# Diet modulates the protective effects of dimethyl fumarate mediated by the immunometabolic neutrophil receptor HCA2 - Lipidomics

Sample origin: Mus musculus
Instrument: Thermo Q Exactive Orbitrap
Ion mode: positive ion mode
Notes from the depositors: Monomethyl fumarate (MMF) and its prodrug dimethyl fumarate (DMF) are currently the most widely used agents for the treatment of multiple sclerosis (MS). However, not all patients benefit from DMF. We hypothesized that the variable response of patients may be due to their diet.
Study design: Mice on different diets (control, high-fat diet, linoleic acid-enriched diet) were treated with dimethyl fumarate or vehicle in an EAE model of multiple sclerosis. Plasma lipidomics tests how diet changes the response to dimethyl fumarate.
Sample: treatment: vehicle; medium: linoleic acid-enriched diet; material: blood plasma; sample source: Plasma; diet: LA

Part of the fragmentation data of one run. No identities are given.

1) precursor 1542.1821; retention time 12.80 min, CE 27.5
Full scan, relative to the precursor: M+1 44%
1538.9447 ... 2
788.6126 ... 4
264.2699 ... 3
204.0874 ... 5
184.0739 ... 100
125.0006 ... 4

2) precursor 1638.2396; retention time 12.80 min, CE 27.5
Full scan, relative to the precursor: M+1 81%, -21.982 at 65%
1499.3529 ... 6
1392.4779 ... 6
779.5190 ... 5
774.8296 ... 5
765.3234 ... 5
203.9111 ... 3
184.0737 ... 100

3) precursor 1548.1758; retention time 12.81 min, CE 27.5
1022.3251 ... 2
920.8874 ... 2
185.0769 ... 4
184.0740 ... 100
124.9997 ... 3

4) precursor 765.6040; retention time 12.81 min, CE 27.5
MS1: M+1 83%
187.0821 ... 2
186.0784 ... 25
185.0775 ... 38
184.0740 ... 100
126.0301 ... 2
91.9536 ... 7
91.9473 ... 3

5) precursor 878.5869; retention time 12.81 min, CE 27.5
872.4735 ... 16
846.5441 ... 16
778.6536 ... 14
751.5233 ... 35
627.5347 ... 89
605.5501 ... 25
540.8029 ... 16
421.4663 ... 16
151.8543 ... 14
146.9824 ... 96
121.1479 ... 13
91.9529 ... 100
91.9468 ... 26
86.0966 ... 33

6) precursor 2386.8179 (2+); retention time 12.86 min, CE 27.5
1599.2125 ... 6
1598.2131 ... 11
811.6042 ... 23
810.6011 ... 100
802.6338 ... 4
752.5310 ... 11
751.5275 ... 49
628.5374 ... 10
627.5344 ... 45
606.5557 ... 3
605.5523 ... 12

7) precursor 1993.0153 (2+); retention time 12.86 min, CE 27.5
1599.2084 ... 5
1598.2134 ... 8
812.6064 ... 4
811.6038 ... 31
810.6009 ... 100
802.6364 ... 3
752.5312 ... 15
751.5272 ... 54
628.5372 ... 14
627.5344 ... 57
606.5546 ... 4
605.5522 ... 17

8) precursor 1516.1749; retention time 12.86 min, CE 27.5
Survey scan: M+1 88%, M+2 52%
788.6115 ... 4
184.0739 ... 100
125.0004 ... 4

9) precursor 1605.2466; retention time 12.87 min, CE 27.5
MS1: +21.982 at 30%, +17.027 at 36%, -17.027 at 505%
606.5521 ... 3
506.3604 ... 4
505.3505 ... 5
504.3466 ... 11
198.0896 ... 6
186.0784 ... 5
185.0775 ... 13
184.0740 ... 100
125.0001 ... 2

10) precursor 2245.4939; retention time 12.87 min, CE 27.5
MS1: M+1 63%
2084.9670 ... 4
1768.7430 ... 4
1370.6632 ... 5
788.6155 ... 5
764.3656 ... 4
571.7366 ... 3
305.9226 ... 3
273.3339 ... 3
224.6026 ... 3
185.7635 ... 2
184.0739 ... 100
179.0665 ... 2

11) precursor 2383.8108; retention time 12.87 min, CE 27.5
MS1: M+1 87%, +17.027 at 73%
1201.9055 ... 23
1201.3933 ... 21
826.5765 ... 8
810.6048 ... 17
808.0941 ... 10
807.5952 ... 19
788.6223 ... 14
751.5221 ... 18
627.5314 ... 16
605.5533 ... 16
506.3644 ... 23
504.3475 ... 33
198.0897 ... 27
184.0740 ... 100

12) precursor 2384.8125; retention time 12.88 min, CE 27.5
1202.3999 ... 18
1201.9108 ... 15
1201.4133 ... 17
1110.8413 ... 12
826.5687 ... 13
810.5975 ... 24
807.5980 ... 12
751.5305 ... 16
627.5352 ... 29
605.5529 ... 23
506.3618 ... 24
504.3461 ... 27
198.0900 ... 24
184.0739 ... 100

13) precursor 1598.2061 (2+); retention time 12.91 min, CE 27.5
1598.2205 ... 4
811.6005 ... 2
810.6008 ... 100
802.6415 ... 2
751.5272 ... 66
627.5342 ... 70
605.5523 ... 20
467.2530 ... 2

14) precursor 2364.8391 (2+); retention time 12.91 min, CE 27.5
1924.1704 ... 2
1578.2438 ... 2
1577.2333 ... 17
1576.2279 ... 29
802.6406 ... 4
789.6207 ... 22
788.6186 ... 100

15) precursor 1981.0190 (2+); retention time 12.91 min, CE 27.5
1599.2172 ... 7
1598.2186 ... 10
1577.2306 ... 6
1576.2317 ... 9
811.6036 ... 30
810.6011 ... 100
802.6340 ... 7
789.6246 ... 13
788.6188 ... 46
752.5309 ... 15
751.5267 ... 49
628.5375 ... 11
627.5347 ... 45
605.5519 ... 13

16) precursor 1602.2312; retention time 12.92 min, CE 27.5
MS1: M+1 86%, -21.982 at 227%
814.6317 ... 2
629.5428 ... 2
185.0776 ... 5
184.0740 ... 100
146.9822 ... 3
125.0001 ... 3

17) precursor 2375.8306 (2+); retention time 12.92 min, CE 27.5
1599.2271 ... 11
1598.1986 ... 12
1577.2288 ... 6
1576.2302 ... 8
811.6046 ... 30
810.6005 ... 100
802.6397 ... 7
789.6229 ... 11
788.6199 ... 37
752.5359 ... 11
751.5283 ... 41
628.5377 ... 9
627.5349 ... 33
605.5529 ... 8

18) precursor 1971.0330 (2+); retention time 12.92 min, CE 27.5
1578.2629 ... 4
1577.2365 ... 18
1576.2312 ... 22
802.6342 ... 5
790.6280 ... 4
789.6219 ... 31
788.6191 ... 100
524.3740 ... 3

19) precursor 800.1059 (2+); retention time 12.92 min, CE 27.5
721.9412 ... 3
535.7457 ... 3
504.3456 ... 4
185.0771 ... 4
184.0740 ... 100

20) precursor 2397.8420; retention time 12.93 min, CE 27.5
2216.2036 ... 13
1133.8751 ... 14
833.6471 ... 13
811.6047 ... 26
810.6027 ... 100
774.5809 ... 24
752.5351 ... 23
751.5256 ... 74
650.5883 ... 29
628.5415 ... 25
627.5355 ... 93
605.5553 ... 39
198.0895 ... 22
184.0739 ... 62

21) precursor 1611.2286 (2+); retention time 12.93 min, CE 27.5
834.6555 ... 13
833.6545 ... 25
812.6089 ... 13
811.6035 ... 47
810.5997 ... 100
775.5873 ... 20
774.5800 ... 45
752.5311 ... 31
751.5275 ... 57
651.5931 ... 27
650.5905 ... 52
628.5372 ... 33
627.5349 ... 58
605.5519 ... 20

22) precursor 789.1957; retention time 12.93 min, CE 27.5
185.0774 ... 2
184.0740 ... 100
86.0967 ... 4

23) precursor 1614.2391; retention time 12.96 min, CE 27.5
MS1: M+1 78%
1610.6289 ... 4
1599.7679 ... 5
1439.8340 ... 3
887.6757 ... 3
863.1562 ... 3
861.0312 ... 3
711.0230 ... 3
507.0975 ... 3
507.0155 ... 4
198.0898 ... 4
185.0768 ... 6
184.0740 ... 100
162.9561 ... 6
146.9821 ... 3

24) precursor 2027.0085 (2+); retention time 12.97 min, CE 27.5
1599.2040 ... 6
1598.2073 ... 8
812.6100 ... 3
811.6043 ... 29
810.6008 ... 100
802.6400 ... 3
752.5310 ... 15
751.5276 ... 49
628.5353 ... 13
627.5342 ... 48
606.5527 ... 4
605.5536 ... 11

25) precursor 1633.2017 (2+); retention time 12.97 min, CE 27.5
1598.1913 ... 7
812.6131 ... 7
811.6043 ... 41
810.6009 ... 100
753.5336 ... 5
752.5308 ... 20
751.5269 ... 60
741.5851 ... 4
630.7728 ... 3
629.5408 ... 3
628.5370 ... 24
627.5346 ... 54
606.5593 ... 6
605.5531 ... 20

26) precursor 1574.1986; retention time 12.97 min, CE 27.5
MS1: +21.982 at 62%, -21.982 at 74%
1093.0952 ... 3
868.8159 ... 2
810.5972 ... 3
500.5822 ... 2
380.8817 ... 2
185.0766 ... 2
184.0739 ... 100
146.9824 ... 2

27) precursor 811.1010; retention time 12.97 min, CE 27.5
751.5279 ... 8
628.5356 ... 2
627.5346 ... 36
605.5530 ... 19
467.2552 ... 3
184.0739 ... 51
146.9822 ... 100
109.1015 ... 2
97.1018 ... 2
95.0858 ... 3
91.9516 ... 11
86.0967 ... 32
81.0703 ... 2
71.0859 ... 2

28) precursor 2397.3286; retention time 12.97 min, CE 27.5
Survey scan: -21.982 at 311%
811.6048 ... 50
810.6006 ... 100
752.5305 ... 28
751.5236 ... 75
744.8171 ... 15
650.5931 ... 27
628.5455 ... 57
627.5369 ... 89
606.5536 ... 23
605.5540 ... 28
408.9868 ... 13
362.3188 ... 11
198.0889 ... 25
184.0739 ... 77

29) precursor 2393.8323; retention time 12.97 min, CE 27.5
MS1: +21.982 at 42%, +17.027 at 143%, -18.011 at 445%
2032.3259 ... 19
1811.8647 ... 20
1534.6951 ... 19
1296.5499 ... 19
1247.2654 ... 22
913.1185 ... 23
811.6014 ... 39
810.6000 ... 100
752.5372 ... 26
751.5291 ... 93
628.5383 ... 24
627.5335 ... 82
198.0895 ... 30
184.0736 ... 97

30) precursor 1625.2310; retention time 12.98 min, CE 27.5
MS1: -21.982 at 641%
1333.5546 ... 12
1145.8671 ... 10
1037.9672 ... 11
836.6214 ... 11
810.5992 ... 16
653.5472 ... 16
629.5307 ... 12
628.5358 ... 19
627.5361 ... 19
605.5588 ... 16
441.5056 ... 10
185.0778 ... 11
184.0740 ... 100
146.9816 ... 31

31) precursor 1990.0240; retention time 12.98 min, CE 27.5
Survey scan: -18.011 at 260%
1684.2708 ... 14
1201.9077 ... 31
1154.9717 ... 13
958.4751 ... 13
826.5843 ... 18
810.6024 ... 15
807.5981 ... 19
752.5247 ... 22
627.5394 ... 25
605.5526 ... 27
506.3669 ... 30
504.3479 ... 41
198.0897 ... 39
184.0739 ... 100

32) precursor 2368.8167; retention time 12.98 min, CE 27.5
1461.4513 ... 8
1036.3593 ... 7
811.5992 ... 9
810.6085 ... 23
789.6248 ... 7
751.5327 ... 14
628.5361 ... 10
627.5388 ... 22
605.5507 ... 11
528.4554 ... 5
331.4148 ... 5
239.7048 ... 5
185.0775 ... 11
184.0741 ... 100

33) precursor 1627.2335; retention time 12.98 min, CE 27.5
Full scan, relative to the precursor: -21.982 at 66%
1188.7235 ... 9
810.5973 ... 7
751.5391 ... 7
627.5369 ... 18
605.5565 ... 13
499.7965 ... 6
256.4535 ... 5
185.0759 ... 6
184.0739 ... 100
146.9821 ... 13
120.8122 ... 3
120.8023 ... 3

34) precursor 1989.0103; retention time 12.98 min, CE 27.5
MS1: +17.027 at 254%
1013.1869 ... 18
810.6061 ... 34
751.5357 ... 21
628.5450 ... 26
627.5370 ... 50
383.1269 ... 14
382.2173 ... 14
339.0491 ... 13
285.8075 ... 12
278.1148 ... 11
239.0374 ... 12
184.0742 ... 100
181.6512 ... 11
146.9820 ... 21

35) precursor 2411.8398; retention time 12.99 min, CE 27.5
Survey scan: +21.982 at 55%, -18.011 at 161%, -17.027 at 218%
833.6545 ... 18
811.6026 ... 44
810.6016 ... 95
775.5728 ... 17
774.5797 ... 18
752.5242 ... 33
751.5255 ... 71
651.5941 ... 21
650.5898 ... 39
628.5338 ... 43
627.5332 ... 100
606.5580 ... 20
605.5527 ... 27
184.0735 ... 19

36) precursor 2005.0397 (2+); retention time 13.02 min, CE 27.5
834.6625 ... 9
833.6541 ... 20
812.6022 ... 7
811.6044 ... 40
810.6011 ... 100
775.5886 ... 11
774.5812 ... 24
752.5306 ... 19
751.5273 ... 52
651.5990 ... 7
650.5869 ... 25
628.5383 ... 18
627.5345 ... 57
605.5516 ... 15

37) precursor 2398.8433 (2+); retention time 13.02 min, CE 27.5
1599.2081 ... 7
1598.2102 ... 9
833.6525 ... 18
811.6028 ... 34
810.7453 ... 5
810.5997 ... 100
774.5821 ... 18
752.5301 ... 16
751.5280 ... 48
651.5908 ... 7
650.5878 ... 12
628.5355 ... 13
627.5335 ... 48
605.5546 ... 9

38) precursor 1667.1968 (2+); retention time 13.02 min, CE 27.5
2506.8171 ... 3
1599.2263 ... 6
1598.2141 ... 4
1314.3654 ... 3
812.6116 ... 4
811.6026 ... 54
810.6007 ... 100
795.2839 ... 3
752.5314 ... 22
751.5287 ... 56
628.5363 ... 24
627.5343 ... 54
606.5564 ... 7
605.5486 ... 14

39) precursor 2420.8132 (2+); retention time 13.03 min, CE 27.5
1599.1906 ... 7
1598.1921 ... 11
811.6061 ... 23
810.6020 ... 100
802.6344 ... 5
753.5391 ... 5
752.5336 ... 10
751.5275 ... 44
628.5388 ... 12
627.5343 ... 46
607.3005 ... 4
605.5554 ... 11
346.8127 ... 3

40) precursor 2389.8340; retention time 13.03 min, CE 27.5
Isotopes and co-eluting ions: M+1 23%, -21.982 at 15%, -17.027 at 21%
813.6168 ... 13
812.6083 ... 36
811.6058 ... 73
810.6011 ... 79
753.5339 ... 30
752.5320 ... 54
751.5273 ... 65
629.5359 ... 21
628.5372 ... 84
627.5344 ... 100
606.5550 ... 23
605.5508 ... 34
198.0898 ... 23
184.0739 ... 64

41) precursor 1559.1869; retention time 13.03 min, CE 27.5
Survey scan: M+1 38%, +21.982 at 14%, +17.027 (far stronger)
1029.6521 ... 5
964.4137 ... 5
812.5539 ... 4
654.7595 ... 4
517.9391 ... 4
320.9508 ... 3
276.3651 ... 4
227.1459 ... 3
204.6830 ... 4
193.7807 ... 3
185.0774 ... 7
184.0740 ... 100
124.9999 ... 3

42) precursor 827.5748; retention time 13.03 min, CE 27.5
185.0774 ... 12
184.0740 ... 100
162.9561 ... 5
86.0967 ... 6

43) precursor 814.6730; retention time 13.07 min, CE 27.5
184.0740 ... 100
86.0966 ... 4

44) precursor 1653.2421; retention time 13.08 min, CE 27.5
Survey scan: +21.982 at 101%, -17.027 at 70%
811.6130 ... 9
810.6033 ... 19
751.5286 ... 14
650.5914 ... 8
628.5395 ... 11
627.5372 ... 23
605.5544 ... 11
538.6946 ... 6
442.6552 ... 6
292.2914 ... 6
243.3473 ... 6
184.0740 ... 100
146.9818 ... 23
124.9998 ... 5

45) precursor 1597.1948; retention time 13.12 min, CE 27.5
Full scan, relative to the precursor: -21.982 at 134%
810.6022 ... 47
751.5252 ... 38
749.5496 ... 16
628.5313 ... 22
627.5341 ... 100
625.5214 ... 19
606.5544 ... 17
605.5564 ... 21
451.3783 ... 16
394.7531 ... 12
364.5263 ... 13
317.7131 ... 11
184.0737 ... 24
146.9822 ... 81

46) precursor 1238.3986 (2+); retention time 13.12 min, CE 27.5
1598.2269 ... 4
1190.6299 ... 3
811.7543 ... 5
811.6048 ... 37
810.6000 ... 100
752.5278 ... 20
751.5280 ... 70
700.4206 ... 3
628.5367 ... 23
627.5346 ... 84
605.5538 ... 21
555.2222 ... 3
467.2526 ... 4
384.8380 ... 3

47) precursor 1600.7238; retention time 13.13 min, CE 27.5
812.6111 ... 15
811.6025 ... 34
810.6021 ... 18
753.5336 ... 14
752.5311 ... 26
751.5284 ... 23
629.5419 ... 22
628.5380 ... 46
627.5338 ... 40
606.5566 ... 19
605.5521 ... 13
198.0893 ... 8
184.0739 ... 100
146.9822 ... 60

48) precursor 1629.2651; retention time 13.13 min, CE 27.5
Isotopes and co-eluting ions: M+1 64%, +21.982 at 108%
1260.1656 ... 3
1217.5023 ... 3
810.5996 ... 6
752.5318 ... 3
628.5453 ... 3
627.5356 ... 10
346.8509 ... 3
252.3154 ... 2
225.2699 ... 3
198.0895 ... 3
185.0770 ... 5
184.0739 ... 100
146.9821 ... 11
124.9995 ... 2

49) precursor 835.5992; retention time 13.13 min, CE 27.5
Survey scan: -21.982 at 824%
776.5638 ... 23
652.5904 ... 57
652.5214 ... 27
651.5857 ... 26
469.1518 ... 9
434.2064 ... 9
426.7577 ... 9
185.0772 ... 14
184.0737 ... 100
146.9822 ... 100
91.9547 ... 12
91.9494 ... 18
87.1000 ... 9
86.0966 ... 62

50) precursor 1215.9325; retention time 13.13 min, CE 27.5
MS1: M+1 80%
810.6041 ... 28
774.5732 ... 35
650.5862 ... 81
628.5393 ... 17
627.5372 ... 63
605.5537 ... 23
146.9824 ... 100
112.1095 ... 15
91.9533 ... 45
91.9473 ... 24
86.0967 ... 33

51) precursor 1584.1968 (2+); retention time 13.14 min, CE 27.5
2466.7197 ... 56
1221.5406 ... 54
811.6071 ... 76
810.5966 ... 78
752.5344 ... 46
751.5300 ... 58
627.5386 ... 100

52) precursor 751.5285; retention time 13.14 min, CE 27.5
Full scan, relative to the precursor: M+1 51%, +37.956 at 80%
741.2648 ... 10
627.5300 ... 25
605.5527 ... 12
572.6226 ... 10
572.0478 ... 10
467.3671 ... 10
450.1189 ... 9
276.1354 ... 9
146.9823 ... 100
123.8760 ... 7
91.9551 ... 39
91.9485 ... 61
66.9799 ... 7
57.0699 ... 7

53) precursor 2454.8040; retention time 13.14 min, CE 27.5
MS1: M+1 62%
2102.5100 ... 46
810.6005 ... 100
751.5289 ... 83
627.5345 ... 62
571.2235 ... 43
571.1290 ... 30
410.1002 ... 28
282.3409 ... 27
225.9014 ... 26
197.4032 ... 25
178.1176 ... 25
177.1120 ... 25

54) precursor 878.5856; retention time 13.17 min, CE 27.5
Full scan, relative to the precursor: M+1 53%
810.6002 ... 28
751.5277 ... 35
627.5344 ... 71
627.4290 ... 2
605.5525 ... 30
467.2537 ... 4
146.9822 ... 100
95.0858 ... 3
91.9502 ... 7
86.0967 ... 31

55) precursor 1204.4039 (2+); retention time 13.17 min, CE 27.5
2191.3923 ... 3
941.1702 ... 4
812.6140 ... 4
811.6033 ... 30
810.6010 ... 98
752.5331 ... 26
751.5264 ... 73
628.5395 ... 28
627.5341 ... 100
627.4288 ... 3
606.5579 ... 12
605.5521 ... 33
467.2577 ... 5
198.0892 ... 4

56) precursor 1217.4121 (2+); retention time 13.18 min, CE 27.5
837.6220 ... 18
836.6180 ... 45
811.6039 ... 35
810.6002 ... 100
778.5442 ... 12
777.5463 ... 39
752.5294 ... 24
751.5279 ... 71
654.5506 ... 17
653.5504 ... 58
631.5656 ... 13
628.5385 ... 30
627.5341 ... 94
605.5511 ... 34

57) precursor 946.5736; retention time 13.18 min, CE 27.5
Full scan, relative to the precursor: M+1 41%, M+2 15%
900.9929 ... 9
810.6000 ... 41
751.5281 ... 41
627.5323 ... 68
605.5501 ... 22
304.2542 ... 8
146.9822 ... 100
91.9540 ... 44
91.9476 ... 19
86.0967 ... 30

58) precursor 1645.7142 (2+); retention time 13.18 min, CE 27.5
2987.2917 ... 21
837.6115 ... 21
836.6234 ... 44
811.6033 ... 45
810.6038 ... 100
778.5509 ... 23
777.5465 ... 26
752.5359 ... 28
751.5297 ... 59
665.2446 ... 15
656.6956 ... 15
653.5493 ... 32
627.5325 ... 87
289.1871 ... 13

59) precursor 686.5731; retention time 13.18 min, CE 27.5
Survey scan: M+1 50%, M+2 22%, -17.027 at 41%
656.2471 ... 17
390.1505 ... 20
339.2903 ... 33
129.9186 ... 12
91.9526 ... 100

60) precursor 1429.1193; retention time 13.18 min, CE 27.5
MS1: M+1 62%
1417.4459 ... 14
810.6026 ... 35
776.3301 ... 17
751.5253 ... 47
653.5458 ... 20
627.5372 ... 78
605.5568 ... 17
514.0859 ... 15
379.9017 ... 17
371.6858 ... 13
292.8003 ... 17
245.0644 ... 13
146.9822 ... 100
111.9547 ... 13
